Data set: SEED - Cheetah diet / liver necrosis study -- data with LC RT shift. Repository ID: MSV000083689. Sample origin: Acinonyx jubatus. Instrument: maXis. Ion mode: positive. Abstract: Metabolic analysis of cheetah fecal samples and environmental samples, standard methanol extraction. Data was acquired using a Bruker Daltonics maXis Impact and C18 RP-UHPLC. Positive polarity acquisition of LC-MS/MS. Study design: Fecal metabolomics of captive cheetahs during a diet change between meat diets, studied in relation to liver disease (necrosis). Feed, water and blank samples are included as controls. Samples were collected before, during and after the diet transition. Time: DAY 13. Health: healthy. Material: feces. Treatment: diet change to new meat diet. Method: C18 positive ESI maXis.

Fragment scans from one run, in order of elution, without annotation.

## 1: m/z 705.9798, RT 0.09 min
   Ion m/z  INTENSITY
  582.0220          5
  602.0212         24
  622.0212          6
  644.0109        100
  645.0096         23
  685.9852          9
  705.9836         44

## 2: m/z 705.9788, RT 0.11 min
   Ion m/z  INTENSITY
  602.0216         22
  603.0474          5
  644.0120        100
  645.0076          8
  705.9819         30

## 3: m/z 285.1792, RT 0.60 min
   Ion m/z  INTENSITY
  135.0293          5
  136.0749          7
  152.0576         36
  153.0399         12
  154.0846        100
  155.0867          6
  175.1193          5
  183.0075          6
  198.9748          9
  208.9773         11
  212.9536          6

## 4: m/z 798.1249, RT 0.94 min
   Ion m/z  INTENSITY
  159.0925          7
  160.0763        100
  161.0791         11
  177.1026         33
  178.1051          4
  622.0398         10

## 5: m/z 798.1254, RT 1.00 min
   Ion m/z  INTENSITY
  130.0681          4
  132.0443          4
  132.0819          5
  159.0901          9
  160.0763        100
  161.0808          9
  177.1024         76
  178.1061          6
  622.0286         10

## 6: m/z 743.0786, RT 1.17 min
   Ion m/z  INTENSITY
  122.0589         10
  188.0667          4
  210.0499         19
  410.0224          4
  578.1622          6
  597.0822          4
  644.0097        100
  645.0100         12
  664.0526          4

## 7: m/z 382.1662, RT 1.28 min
   Ion m/z  INTENSITY
   84.9614         17
  110.0717          4
  138.0226          8
  156.0315         17
  174.0436         11
  184.0280         80
  185.0314         10
  202.0402        100
  203.0436          8
  220.0501         26
  255.1031          6
  283.0982         12
  284.0930          3

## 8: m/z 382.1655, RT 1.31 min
   Ion m/z  INTENSITY
   84.9595          3
  138.0221          5
  156.0327         15
  172.0080          3
  174.0421          7
  184.0280        100
  185.0315          6
  192.0558          5
  202.0393         81
  203.0411          7
  220.0513         31
  237.0864          4
  283.0962         19
  301.1163          4

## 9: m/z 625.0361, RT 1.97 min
   Ion m/z  INTENSITY
  477.9904          5
  540.0067         11
  558.0187          3
  622.0289        100
  623.0325         17

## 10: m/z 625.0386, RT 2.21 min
   Ion m/z  INTENSITY
  477.9902          4
  540.0072         11
  558.0172          4
  622.0286        100
  623.0323         18

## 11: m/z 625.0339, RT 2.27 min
   Ion m/z  INTENSITY
  477.9893          4
  540.0073         10
  558.0170          4
  622.0287        100
  623.0319         16

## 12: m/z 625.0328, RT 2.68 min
   Ion m/z  INTENSITY
  477.9907          5
  540.0066         12
  558.0164          4
  622.0288        100
  623.0319         17

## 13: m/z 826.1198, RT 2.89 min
   Ion m/z  INTENSITY
  188.0708         32
  189.0747          3
  205.0965         15
  622.0297        100
  623.0325         15

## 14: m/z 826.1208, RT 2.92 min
   Ion m/z  INTENSITY
  146.0589          5
  188.0719         24
  189.0758          5
  205.0979         13
  249.0668          4
  622.0268        100
  623.0343         22

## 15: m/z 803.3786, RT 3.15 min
   Ion m/z  INTENSITY
  171.0750          5
  171.1144          9
  187.1082        100
  188.1102          9
  189.0883          7
  199.1079         15
  213.0891          4
  231.0986         10
  288.1596          5
  298.1404          9
  300.1198         16
  318.1292         10
  367.1976         10
  374.1560          4
  385.2079         73
  386.2115         15
  401.1667          9
  419.1762         27
  475.2044          5
  486.2557         12
  498.2241          6
  516.2335          6
  599.2686         10
  617.2780         19
  618.2823          7
  785.3718          5
  786.3743          5
  803.3760         47

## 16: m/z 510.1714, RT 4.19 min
   Ion m/z  INTENSITY
   70.0649          4
  129.1021         18
  160.0744          5
  213.0873          4
  273.1450          4
  309.0773          6
  309.1263         10
  335.1043          5
  340.0950          8
  341.0981          6
  342.1020         44
  343.1034          9
  353.1144          5
  368.0858         17
  369.0854          8
  386.0934        100
  387.1003         75
  388.1023         29

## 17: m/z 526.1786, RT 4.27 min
   Ion m/z  INTENSITY
  369.1739          6
  387.1867          9
  405.1949          6
  423.2056          4
  467.1458          4
  485.1499         62
  486.1547         16
  487.1555          5
  503.1622        100
  504.1660         27
  505.1661          7
  521.1734          6

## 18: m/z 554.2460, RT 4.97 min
   Ion m/z  INTENSITY
  136.0772          4
  148.0051          3
  180.1035          4
  220.9315          3
  413.2659          4
  484.2379          6
  504.9824          3
  536.2367         16
  537.2361          5
  554.2473        100

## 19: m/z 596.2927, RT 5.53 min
   Ion m/z  INTENSITY
  285.1225          2
  299.1421         10
  303.1745          2
  578.2881          9
  579.2822          3
  594.2770         11
  596.2943        100

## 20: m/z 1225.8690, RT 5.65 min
   Ion m/z  INTENSITY
  355.2639         58
  356.2675         15
  373.2744        100
  374.2785         26
  375.2821          4
  391.2843          7
  799.5704          6
  800.5758          3
  817.5820         20
  818.5851         10
  819.5876          3

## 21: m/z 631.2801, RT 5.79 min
   Ion m/z  INTENSITY
  180.1007          7
  212.0179          7
  258.0218         16
  329.1180         66
  330.1226         12
  341.1199         14
  342.1183          5
  347.1273        100
  348.1324         20
  359.1292         10
  360.1294          5
  365.1399         85
  366.1370         12
  367.1554          6
  377.1422         14
  399.1149          7
  401.1469          6
  452.1863         21
  506.1895         11
  507.1956          7
  508.2097         27
  510.2267          5
  631.2801         93

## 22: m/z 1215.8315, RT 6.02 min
   Ion m/z  INTENSITY
  805.5308          3
  821.5237          4
  822.5311          3
  823.5400        100
  824.5447         54
  825.5469         16

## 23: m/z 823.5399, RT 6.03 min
   Ion m/z  INTENSITY
  357.2838          2
  395.2193          4
  413.2385          9
  429.2295          2
  431.2499         17
  432.2628          4
  437.2672          3
  449.2572         19
  450.2615          4
  451.2632          3
  467.2662         12
  617.3839          2
  787.5162          3
  788.5164          3
  805.5309         19
  806.5328          6
  807.5348          3
  821.5271          8
  823.5392        100

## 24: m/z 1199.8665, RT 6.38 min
   Ion m/z  INTENSITY
  413.2672          4
  415.2826        100
  416.2862         26
  417.2891          4
  433.2929         13
  434.2970          4
  807.5748         17
  808.5776          9

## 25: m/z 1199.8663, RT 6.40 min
   Ion m/z  INTENSITY
  413.2667         12
  414.2703          3
  415.2826        100
  416.2860         25
  417.2885          4
  433.2932         13
  434.2962          3
  807.5733         16
  808.5771          8

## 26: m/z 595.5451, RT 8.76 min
   Ion m/z  INTENSITY
  117.0381          7
  121.1001          5
  184.8895          7
  247.2418          4
  310.3154          5
  313.2921          6
  325.2524          5
  331.3055          6
  577.5371         27
  578.5406         19
  595.5472        100

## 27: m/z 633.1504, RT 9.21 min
   Ion m/z  INTENSITY
   73.0472          2
  223.0682          3
  224.0670          2
  225.0479          4
  264.2678          4
  269.0000          2
  281.0523          4
  283.0550          3
  284.0482          2
  285.0051          3
  286.0128          4
  287.0067          2
  299.0610          4
  300.0701          2
  301.0569          5
  355.0701          3
  356.0717          8
  357.0649         15
  358.0684          3
  359.0303          3
  360.0350          2
  361.0264          4
  371.1009          3
  633.1499        100

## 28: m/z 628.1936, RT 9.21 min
   Ion m/z  INTENSITY
  121.0143          6
  149.0433          6
  167.0553          7
  223.0641         59
  224.0678          9
  225.0439         17
  226.0490          6
  266.9991         17
  267.9992          7
  281.0523         21
  285.0106         37
  286.0111         10
  287.0061          5
  297.0824          7
  299.0610         49
  300.0632         12
  301.0588          6
  341.0197         12
  355.0697        100
  356.0725         40
  357.0685         17
  359.0291         24
  360.0354          5
  371.1010         30
  372.1003          8
  373.0945          6
  429.0873         12
  445.1199          5

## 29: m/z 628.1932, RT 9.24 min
   Ion m/z  INTENSITY
   73.0468          8
  137.0102          5
  149.0454          6
  167.0533          5
  207.0334          6
  223.0636         47
  224.0631          8
  225.0453         21
  266.9981         15
  268.0029          5
  281.0519         16
  285.0107         38
  286.0115          9
  297.0791          5
  299.0628         50
  300.0622          7
  301.0547          5
  341.0166          6
  355.0700        100
  356.0723         32
  357.0692         12
  359.0335         21
  360.0308          9
  371.1006         24
  372.1024          8
  373.0872          4
  429.0918          8
  625.0378          6

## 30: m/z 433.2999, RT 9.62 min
   Ion m/z  INTENSITY
  164.9845         31
  179.0022        100
  180.0024         12
  180.9795         26
  181.9826         11
  182.9769          9
  194.9978         69
  196.0002         20
  196.9770         14
  197.0123         40
  198.0104         13
  198.9915         32
  199.9906         12
  210.9915         30
  213.0065         47
  214.0097         11
  214.9853         34
  216.9864          6
  229.0020         41
  230.0025         11
  231.0035         10
  232.9988          9
  247.0148         11
  249.0779         13
  267.0921         10
  268.0827          8
  281.1016         14
  433.2991         13

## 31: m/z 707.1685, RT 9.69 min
   Ion m/z  INTENSITY
  184.0708          1
  223.0647          5
  224.0635          4
  225.0502          3
  226.0474          2
  267.0038          2
  267.9990          2
  281.0466          3
  282.0485          2
  283.0488          2
  284.0515          1
  286.0092          3
  287.0068          2
  299.0659          3
  300.0631          3
  301.0631          3
  342.0181          1
  355.0695          7
  356.0724          8
  357.0706         10
  358.0731          3
  360.0335          2
  361.0288          3
  371.0982          2
  373.0992          2
  430.0890          1
  431.0861          3
  707.1681        100

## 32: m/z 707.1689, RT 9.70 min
   Ion m/z  INTENSITY
   73.0486          1
  149.0462          2
  167.0547          2
  184.0746          2
  223.0655          5
  224.0643          2
  225.0583          3
  281.0491          3
  283.0495          1
  285.0103          5
  286.0070          2
  287.0088          3
  297.0831          1
  299.0604          2
  300.0668          2
  301.0585          2
  342.0145          1
  355.0695          5
  356.0723          6
  357.0682          8
  358.0657          3
  359.0314          2
  360.0316          2
  361.0299          4
  372.0967          1
  373.0996          3
  431.0856          3
  707.1680        100

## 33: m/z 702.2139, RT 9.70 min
   Ion m/z  INTENSITY
  149.0463          6
  167.0559          7
  223.0646         41
  224.0667          7
  225.0435         13
  226.0430          6
  267.0020          9
  268.0005          6
  281.0499         26
  285.0114         25
  286.0110          6
  297.0844         11
  299.0620         34
  300.0618          9
  301.0629          5
  341.0183         17
  342.0173          8
  343.0154          6
  355.0704        100
  356.0715         39
  357.0677         18
  358.0701          6
  359.0275         33
  360.0338         12
  361.0284          7
  371.0995         24
  429.0896         21
  430.0898          6

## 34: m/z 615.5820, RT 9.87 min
   Ion m/z  INTENSITY
  184.8902          5
  615.5806        100

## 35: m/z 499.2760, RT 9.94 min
   Ion m/z  INTENSITY
  121.0141          8
  137.0191          5
  153.0039          5
  156.9650          5
  162.9062          6
  465.2412         19
  497.2596         17
  497.3821          9
  499.2755        100

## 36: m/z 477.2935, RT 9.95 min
   Ion m/z  INTENSITY
   80.9481          4
  121.0145          4
  134.9810         19
  147.1165          6
  171.0139          4
  253.0424        100
  254.0460         12
  271.0489          8
  309.1058         73
  310.1104         11
  327.1169          4
  341.3047         11
  342.3079          3
  363.1685          3
  365.1667         35
  366.1748         11
  381.2994          3
  383.1807          4
  443.2538          5
  461.2584          6
  475.2795         55

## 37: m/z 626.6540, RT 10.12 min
   Ion m/z  INTENSITY
  190.9006          6
  237.2220          4
  238.2283          3
  264.2674          7
  265.2713          6
  289.9455          4
  395.9651          4
  415.9748          4
  456.9973          4
  476.9972          5
  477.9898          6
  478.9944          7
  541.0059         19
  542.0055          3
  559.0153          6
  560.0219          4
  622.0267          5
  622.8627          3
  623.0311        100
  624.0337         69
  625.0410          7

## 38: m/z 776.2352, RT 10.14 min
   Ion m/z  INTENSITY
   73.0481          6
  149.0457          7
  167.0581          6
  223.0644         30
  225.0459          6
  267.0011          7
  281.0516         19
  282.0556          7
  285.0102         21
  297.0813         12
  299.0616         33
  300.0633          9
  301.0629          7
  341.0178         25
  355.0707        100
  356.0705         39
  357.0691         22
  359.0298         35
  360.0320          7
  361.0256          6
  371.1010         37
  372.1025          8
  373.0963          7
  415.0368          6
  429.0892         26
  430.0927         11
  431.0869          6
  445.1202          7

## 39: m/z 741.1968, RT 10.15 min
   Ion m/z  INTENSITY
   73.0473         11
  147.0659         24
  149.0457         38
  167.0558         19
  207.0346          7
  221.0836         17
  225.0434         22
  239.0955         29
  266.9991          7
  281.0507         58
  282.0525         12
  299.0625        100
  300.0639         30
  301.0636         17
  326.9659         10
  341.0186         31
  342.0193          7
  344.9770         13
  345.9751          7
  355.0699         18
  359.0279         53
  360.0308         18
  361.0279          9
  415.0368         26
  416.0429         10
  417.0363         10
  429.0909         12
  433.2986          9

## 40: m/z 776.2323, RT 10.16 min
   Ion m/z  INTENSITY
   73.0467          6
  149.0446          6
  223.0635         24
  224.0659          6
  225.0426         10
  266.9969         11
  281.0532         17
  285.0083         21
  286.0121          6
  297.0822          7
  299.0625         37
  300.0648          9
  301.0596          6
  341.0177         13
  342.0171          7
  355.0705        100
  356.0706         26
  357.0681         19
  358.0691          6
  359.0285         27
  360.0323          8
  361.0274          6
  371.1021         22
  372.1003          7
  373.0966          8
  429.0866         16
  430.0898          9
  445.1190          5

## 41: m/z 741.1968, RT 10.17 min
   Ion m/z  INTENSITY
  147.0658         21
  149.0456         25
  167.0565         23
  221.0840         17
  225.0409         17
  239.0961         23
  281.0516         36
  282.0511         18
  285.0112         13
  299.0624        100
  300.0626         25
  301.0612         14
  326.9693         11
  341.0191         29
  342.0214          9
  344.9798         15
  355.0707         25
  356.0714         10
  357.0646          8
  359.0269         42
  360.0307         18
  361.0316         16
  415.0359         31
  416.0400         12
  417.0315          9
  429.0906          7
  430.0902          8
  433.2995         13

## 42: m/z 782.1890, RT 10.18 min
   Ion m/z  INTENSITY
  223.0681          6
  227.0427          4
  281.0470          7
  283.0518          6
  285.0082          7
  299.0642          7
  302.0623          5
  343.0151          4
  355.0728         12
  356.0717         13
  357.0724         10
  358.0717          7
  359.0313          5
  359.0759          4
  361.0272          6
  782.1874        100

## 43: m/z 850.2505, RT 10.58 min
   Ion m/z  INTENSITY
  149.0446          6
  223.0648         21
  224.0648          6
  225.0424          5
  239.0953          5
  267.0003         10
  281.0516         16
  285.0106         12
  297.0822          7
  299.0623         33
  300.0653          7
  341.0183         18
  342.0193          6
  355.0703        100
  356.0712         31
  357.0678         16
  358.0673          5
  359.0295         24
  360.0323          5
  361.0271          6
  371.1007         31
  372.1029         10
  373.0912          9
  415.0370          5
  429.0886         30
  430.0900         10
  431.0881          7
  445.1172         10

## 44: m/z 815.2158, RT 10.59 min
   Ion m/z  INTENSITY
   73.0485          7
  147.0661          8
  149.0458         20
  167.0545         10
  207.0300          7
  221.0851         27
  222.0867          7
  223.0667          7
  225.0460         11
  239.0948         39
  267.0026          9
  281.0499         29
  283.0471          6
  285.0092         19
  286.0128          8
  299.0624         47
  300.0627         15
  301.0597          9
  341.0125          6
  355.0704        100
  356.0694         35
  357.0673         14
  359.0266         15
  360.0312         14
  361.0323         11
  415.0349         14
  418.9969          6
  429.0914          6

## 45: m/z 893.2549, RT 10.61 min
   Ion m/z  INTENSITY
   73.0448          7
  149.0458         17
  167.0567          6
  221.0847          9
  223.0632         15
  225.0526          8
  239.0903         12
  267.0037         11
  281.0506         19
  282.0504          9
  285.0115         15
  299.0621         30
  300.0651         10
  355.0711        100
  356.0702         40
  357.0703         31
  359.0327         31
  360.0292          8
  371.1040         29
  372.1121         10
  415.0391         10
  416.0383          7
  417.0327          7
  429.0902         21
  430.0848         17
  431.0743          7
  445.1228         16
  503.1025          9

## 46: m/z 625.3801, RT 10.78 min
   Ion m/z  INTENSITY
  393.9715          4
  475.9941          3
  477.9911          6
  540.0060         13
  558.0171          5
  622.0288        100
  623.0317         26

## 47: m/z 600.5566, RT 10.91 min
   Ion m/z  INTENSITY
  179.0026         17
  180.9808         10
  194.9952         16
  197.0150          7
  198.9937          7
  213.0068         15
  214.9849          9
  229.0005         11
  236.2392         15
  252.2676         16
  254.2501         18
  264.2677         44
  265.2537         26
  266.2581          8
  270.2822         12
  272.2557         12
  282.2818        100
  283.2805         20
  300.2902         61
  301.2977          8
  318.3010         15
  546.5199          8
  564.5345         21
  565.5375         15
  582.5441         84
  583.5475         36
  584.5511         10
  600.5538         12

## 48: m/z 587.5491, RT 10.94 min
   Ion m/z  INTENSITY
  310.3011          4
  558.0201         17
  559.0147          6
  586.0472          5
  587.5453        100

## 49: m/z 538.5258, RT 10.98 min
   Ion m/z  INTENSITY
  252.2683          9
  264.2695         96
  265.2731         19
  266.2747          4
  281.2960         12
  282.2803        100
  283.2834         21
  284.2869          4
  299.3062         20
  300.3114          3
  318.7922         10
  336.8039         10
  363.7946          7
  381.7996          4
  408.7870          6
  426.7971          4
  453.7831          4
  471.7935          3

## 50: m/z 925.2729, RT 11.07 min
   Ion m/z  INTENSITY
  149.0446          8
  167.0563          6
  223.0649         17
  225.0447          8
  281.0508         18
  285.0116         19
  286.0102          6
  297.0834         11
  299.0632         35
  300.0657          8
  341.0188         17
  355.0712        100
  356.0706         37
  357.0683         21
  359.0296         38
  360.0299         10
  361.0271          8
  371.1029         54
  372.1015         13
  373.0961         14
  415.0396          7
  429.0888         36
  430.0904         11
  431.0874         10
  445.1204         18
  446.1203          8
  922.0094         31
  923.0060          8

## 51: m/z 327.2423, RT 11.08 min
   Ion m/z  INTENSITY
  115.9648         37
  116.9719         31
  117.9588         15
  126.9666         12
  192.8739         34
  194.8717         14
  202.8657         27
  210.8833         34
  212.8783         21
  215.8888        100
  216.8895         23
  217.8868         37
  220.8676         46
  222.8671         17
  228.8958         24
  230.8672         31
  232.8650         18
  233.8994         84
  235.8963         38
  238.8801         32
  240.8759         26
  243.8853         53
  245.8794         20
  246.8743         10
  251.9106         19
  261.8942         47
  263.8951         17
  279.9038         11
